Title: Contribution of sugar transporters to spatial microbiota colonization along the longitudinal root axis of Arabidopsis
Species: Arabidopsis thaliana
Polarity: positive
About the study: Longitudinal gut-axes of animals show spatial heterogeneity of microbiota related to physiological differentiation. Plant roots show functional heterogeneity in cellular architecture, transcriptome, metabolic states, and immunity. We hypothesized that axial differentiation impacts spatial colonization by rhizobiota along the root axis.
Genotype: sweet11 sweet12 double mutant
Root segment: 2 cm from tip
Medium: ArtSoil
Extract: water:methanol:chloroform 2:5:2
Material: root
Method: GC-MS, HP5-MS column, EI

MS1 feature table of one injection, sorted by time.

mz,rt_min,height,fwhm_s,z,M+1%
83.1,7.24,1.2e3,3,-,-
188.1,7.28,4.0e3,1,-,-
146.1,7.28,3.8e3,1,-,-
170.0,7.28,2.2e3,2,-,-
171.0,7.28,1.8e3,2,1,17
165.0,7.28,1.7e3,1,-,-
355.0,7.29,4.3e3,1,1,34
267.0,7.29,3.8e3,1,1,26
152.0,7.29,3.6e3,2,1,20
167.0,7.30,1.3e3,2,-,-
221.0,7.30,1.1e3,2,-,-
71.1,7.32,9.5e3,2,-,-
85.1,7.33,8.7e3,1,-,-
99.1,7.33,2.4e3,1,-,-
191.0,7.34,3.1e3,1,1,20
116.0,7.34,1.4e3,2,-,-
201.1,7.37,1.8e3,2,-,-
160.0,7.37,1.1e3,2,1,21
145.0,7.39,1.6e3,2,-,-
129.0,7.39,2.3e3,3,-,-
95.0,7.39,1.5e3,2,-,-
117.0,7.40,7.5e3,2,-,-
128.0,7.41,7.2e3,1,-,-
355.0,7.42,2.4e3,2,1,38
267.0,7.42,2.2e3,2,1,26
159.0,7.44,1.5e3,2,-,-
82.0,7.44,1.1e3,3,-,-
179.0,7.44,3.0e3,2,-,-
217.0,7.44,2.0e3,2,-,-
188.0,7.44,5.0e3,1,1,23
216.1,7.44,4.7e3,2,-,-
114.0,7.44,2.7e3,2,-,-
231.0,7.44,1.2e3,1,-,-
116.0,7.45,1.4e3,3,-,-
102.0,7.46,2.0e3,2,-,-
140.0,7.46,1.3e3,2,-,-
242.0,7.46,1.1e3,2,-,-
129.0,7.46,2.0e3,2,-,-
112.0,7.46,1.5e3,3,-,-
151.0,7.46,1.1e3,2,-,-
106.0,7.47,6.4e3,2,-,-
178.0,7.47,3.6e3,1,-,-
195.1,7.47,5.4e3,2,1,21
82.6,7.47,3.3e3,1,-,-
104.0,7.47,2.1e3,2,-,-
89.0,7.51,2.6e3,2,-,-
189.0,7.51,2.6e3,2,1,19
70.1,7.52,9.2e3,2,-,-
191.0,7.52,4.2e3,2,1,24
192.9,7.52,2.2e3,2,-,-
285.0,7.52,1.6e3,1,-,-
171.9,7.52,1.2e3,2,-,-
234.9,7.52,1.1e3,1,-,-
249.0,7.52,7.2e3,2,1,27
251.0,7.52,3.0e3,2,1,29
205.0,7.52,1.8e3,2,-,-
353.0,7.52,1.3e3,2,-,-
187.1,7.52,4.3e3,2,-,-
146.1,7.52,4.2e3,2,-,-
188.1,7.52,2.2e3,2,-,-
140.0,7.53,1.3e3,2,-,-
355.0,7.54,1.4e3,1,-,-
157.0,7.55,1.1e3,2,-,-
155.9,7.55,1.1e3,2,-,-
95.0,7.55,1.3e3,4,-,-
97.0,7.55,5.0e3,2,-,-
109.1,7.55,3.3e3,2,-,-
82.0,7.55,2.0e3,2,-,-
124.0,7.55,1.8e3,2,-,-
68.1,7.56,3.4e3,2,-,-
133.0,7.56,7.1e3,2,-,-
211.0,7.56,5.0e3,2,1,14
194.9,7.56,2.9e3,1,1,21
137.0,7.56,1.5e3,2,-,-
180.9,7.56,1.1e3,2,-,-
163.0,7.57,7.4e3,1,1,18
256.0,7.57,5.3e3,1,1,17
281.0,7.57,4.0e3,2,-,-
166.0,7.59,2.3e3,1,-,-
151.0,7.60,2.4e3,2,-,-
241.0,7.64,3.5e3,2,1,21
187.0,7.64,2.7e3,1,-,-
204.0,7.67,1.1e3,2,-,-
157.0,7.67,1.1e3,2,-,-
104.0,7.67,4.4e3,2,-,-
188.0,7.67,1.1e3,2,-,-
103.0,7.68,8.6e3,2,-,-
146.0,7.68,6.8e3,2,-,-
191.1,7.68,6.1e3,2,1,21
86.0,7.68,6.0e3,2,-,-
119.0,7.68,4.8e3,2,-,-
100.0,7.68,4.1e3,2,-,-
171.0,7.68,3.0e3,1,-,-
101.0,7.68,2.7e3,2,-,-
116.0,7.68,2.6e3,2,-,-
88.0,7.68,2.5e3,2,-,-
218.0,7.68,2.2e3,1,-,-
162.0,7.68,2.1e3,1,-,-
177.0,7.68,1.7e3,2,-,-
176.0,7.68,4.7e3,1,-,-
189.0,7.68,1.5e3,2,-,-
225.0,7.69,3.0e3,1,1,15
237.0,7.69,2.3e3,1,-,-
227.0,7.69,2.2e3,1,1,18
253.0,7.69,6.7e3,1,1,19
180.9,7.69,1.1e3,1,-,-
216.0,7.72,2.4e3,2,-,-
188.0,7.72,1.9e3,2,-,-
172.0,7.72,1.1e3,2,-,-
83.1,7.73,6.9e3,2,-,-
141.1,7.73,6.9e3,2,-,-
97.1,7.73,4.2e3,2,-,-
140.1,7.73,3.8e3,2,-,-
82.0,7.73,2.4e3,2,-,-
68.1,7.73,1.9e3,2,-,-
126.1,7.74,9.7e3,2,-,-
128.0,7.74,2.7e3,2,-,-
111.0,7.74,1.7e3,2,-,-
142.0,7.74,1.3e3,2,-,-
139.0,7.75,2.0e3,2,-,-
145.1,7.79,1.2e3,2,-,-
99.1,7.80,3.0e3,3,-,-
85.1,7.80,8.5e3,2,-,-
113.0,7.81,2.4e3,2,-,-
67.9,7.81,1.1e3,3,-,-
181.0,7.81,7.6e3,2,1,12
82.0,7.81,2.6e3,2,-,-
152.0,7.81,1.3e3,2,-,-
169.0,7.82,2.1e3,1,-,-
233.0,7.84,1.1e3,1,-,-
84.1,7.86,2.8e3,2,-,-
85.1,7.86,8.0e3,2,-,-
84.0,7.86,2.7e3,7,-,-
89.0,7.86,2.3e3,2,-,-
141.1,7.86,1.9e3,2,-,-
216.1,7.87,1.4e3,1,-,-
112.1,7.89,3.3e3,2,-,-
98.1,7.89,4.2e3,1,-,-
99.1,7.89,3.3e3,2,-,-
113.1,7.89,3.1e3,2,-,-
101.9,7.90,1.1e3,3,-,-
95.0,7.92,2.3e3,5,-,-
118.0,7.92,6.8e3,2,-,-
86.0,7.92,3.2e3,2,-,-
109.0,7.92,1.9e3,2,-,-
232.0,7.92,1.8e3,2,1,21
153.9,7.92,1.1e3,1,-,-
91.0,7.93,6.6e3,2,-,-
116.0,7.93,4.9e3,2,-,-
108.0,7.93,4.7e3,2,-,-
143.0,7.93,4.4e3,2,-,-
88.0,7.93,3.5e3,2,-,-
198.0,7.93,2.6e3,2,-,-
121.0,7.93,2.3e3,1,-,-
200.0,7.93,2.2e3,1,-,-
61.0,7.93,2.2e3,2,-,-
120.0,7.93,2.0e3,1,-,-
204.0,7.93,1.6e3,1,-,-
92.0,7.93,1.2e3,2,-,-
194.9,7.93,2.4e3,2,-,-
83.1,7.93,3.7e3,2,-,-
215.1,7.94,8.4e3,2,1,20
132.0,7.94,6.0e3,2,-,-
145.0,7.94,1.8e3,2,-,-
173.0,7.94,1.6e3,2,-,-
299.0,7.95,2.0e3,16,-,-
265.0,7.96,1.7e3,1,-,-
369.1,7.96,5.4e3,2,1,37
157.0,7.98,1.3e3,2,-,-
156.0,7.98,6.1e3,2,-,-
66.9,7.98,1.7e3,22,-,-
85.1,7.98,8.3e3,2,-,-
70.1,7.98,6.6e3,2,-,-
141.1,7.99,4.2e3,1,-,-
140.1,7.99,2.8e3,1,-,-
99.1,7.99,2.7e3,2,-,-
112.1,7.99,1.7e3,2,-,-
219.1,7.99,5.9e3,2,-,-
100.0,7.99,5.4e3,2,-,-
220.1,7.99,2.7e3,1,-,-
128.0,7.99,2.1e3,2,-,-
246.1,7.99,2.0e3,1,1,23
101.0,7.99,1.6e3,2,-,-
142.1,7.99,1.2e3,2,-,-
174.0,8.03,1.2e3,1,-,-
138.9,8.03,1.5e3,1,-,-
193.1,8.04,4.5e3,1,-,-
194.0,8.04,1.2e3,1,-,-
87.0,8.04,2.3e3,2,-,-
105.1,8.05,5.6e3,2,-,-
133.0,8.05,9.7e3,2,-,-
169.0,8.08,9.0e3,2,-,-
170.0,8.08,2.0e3,1,-,-
98.0,8.09,1.7e3,2,-,-
227.0,8.09,4.4e3,2,1,21
217.0,8.09,3.0e3,2,-,-
255.0,8.10,2.9e3,2,1,18
270.0,8.10,1.7e3,1,-,-
211.0,8.10,9.2e3,1,1,22
159.1,8.11,3.0e3,1,1,21
